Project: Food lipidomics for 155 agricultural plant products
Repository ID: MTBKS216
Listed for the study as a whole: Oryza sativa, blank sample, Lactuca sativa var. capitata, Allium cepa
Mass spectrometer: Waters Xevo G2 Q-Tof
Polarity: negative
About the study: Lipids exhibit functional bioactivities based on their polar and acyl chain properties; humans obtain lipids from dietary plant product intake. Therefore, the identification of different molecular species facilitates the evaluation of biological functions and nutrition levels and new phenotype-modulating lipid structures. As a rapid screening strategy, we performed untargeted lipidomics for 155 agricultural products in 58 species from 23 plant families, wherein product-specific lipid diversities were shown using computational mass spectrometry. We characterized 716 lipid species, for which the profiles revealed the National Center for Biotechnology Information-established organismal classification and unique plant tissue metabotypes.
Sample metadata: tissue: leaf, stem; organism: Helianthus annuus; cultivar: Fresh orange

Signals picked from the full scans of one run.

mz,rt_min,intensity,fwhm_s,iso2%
971.502,4.50,6.6e2,6,-
993.518,4.50,5.8e2,5,-
1057.578,4.50,5.3e2,7,99
996.526,4.50,4.5e2,5,-
1093.383,4.50,4.3e2,5,-
1017.533,4.50,3.6e2,8,-
1025.527,4.50,2.7e2,9,-
981.518,4.50,2.7e2,10,-
1084.373,4.50,2.1e2,7,-
997.528,4.51,5.6e2,4,-
994.537,4.51,4.2e2,6,-
975.526,4.51,4.0e2,8,-
952.135,4.51,2.3e2,7,-
1007.520,4.51,2.3e2,9,-
503.418,4.53,2.8e2,4,-
1015.545,4.53,2.7e2,6,-
816.560,4.55,6.8e2,8,-
714.507,4.55,2.6e2,3,-
842.561,4.56,7.0e2,4,-
800.543,4.56,6.1e2,3,-
821.566,4.56,5.0e2,2,-
693.445,4.57,4.0e2,5,-
685.486,4.57,3.0e2,2,-
870.590,4.57,1.9e2,3,-
671.469,4.57,7.0e2,4,-
794.549,4.57,5.7e2,3,-
1014.551,4.57,3.7e2,10,-
812.533,4.57,2.5e2,3,-
854.507,4.57,1.5e2,1,-
1005.616,4.57,1.5e2,3,-
898.592,4.58,2.6e2,2,-
1028.504,4.58,1.7e2,2,-
996.536,4.58,3.6e2,2,-
939.553,4.58,2.3e2,2,-
1502.088,4.58,2.1e2,2,-
1009.545,4.58,2.0e2,2,-
124.055,4.58,1.8e2,3,-
792.537,4.58,1.7e2,3,-
801.547,4.59,4.3e2,3,-
944.573,4.59,2.2e2,2,-
899.582,4.59,1.5e2,2,-
714.518,4.59,4.2e2,3,-
846.627,4.59,3.8e2,2,-
847.644,4.59,2.6e2,2,-
841.564,4.59,2.1e2,4,-
1016.656,4.59,2.4e2,3,-
872.594,4.59,2.3e2,3,-
694.454,4.59,2.1e2,5,-
775.554,4.59,2.1e2,3,-
854.520,4.59,1.8e2,3,-
868.611,4.59,1.8e2,4,-
1487.085,4.59,1.5e2,3,-
142.883,4.60,1.9e2,3,-
884.549,4.60,1.8e2,2,-
840.498,4.60,1.5e2,2,-
820.562,4.61,6.5e2,6,-
584.527,4.61,6.0e2,3,-
822.546,4.61,5.4e2,7,-
1529.115,4.61,4.6e2,5,-
898.570,4.61,2.8e2,5,-
197.807,4.61,2.8e2,3,-
833.521,4.61,2.3e2,2,-
998.526,4.61,1.9e2,3,-
847.585,4.62,4.1e2,9,-
715.513,4.62,2.7e2,3,-
771.550,4.62,1.8e2,7,-
770.568,4.63,4.3e2,5,-
851.565,4.63,3.7e2,3,-
106.040,4.64,3.0e2,5,-
812.547,4.65,4.5e2,3,-
823.588,4.65,4.5e2,3,-
187.941,4.65,1.8e2,5,-
180.836,4.66,5.2e2,5,-
505.431,4.66,4.3e2,2,-
123.058,4.66,2.9e2,3,-
858.605,4.66,1.9e2,5,-
936.515,4.66,1.7e2,5,-
857.619,4.67,4.7e2,2,-
873.604,4.67,2.9e2,3,-
137.006,4.67,2.0e2,3,-
158.976,4.67,6.9e2,8,-
571.498,4.67,5.0e2,2,-
696.471,4.67,2.9e2,3,-
792.546,4.68,7.1e2,2,-
180.843,4.68,5.8e2,14,-
818.574,4.68,4.9e2,2,-
814.555,4.68,2.8e2,3,-
869.622,4.68,2.5e2,5,-
855.579,4.68,2.0e2,2,-
136.047,4.69,1.6e2,6,-
952.677,4.70,3.9e2,4,-
672.465,4.70,2.6e2,4,-
1015.546,4.70,2.3e2,6,-
106.036,4.71,2.4e2,5,-
670.449,4.71,2.0e2,4,-
1049.545,4.71,1.7e2,9,-
995.515,4.72,5.6e2,4,-
1063.502,4.72,4.6e2,2,-
197.811,4.72,3.6e2,7,-
1017.532,4.72,2.9e2,5,-
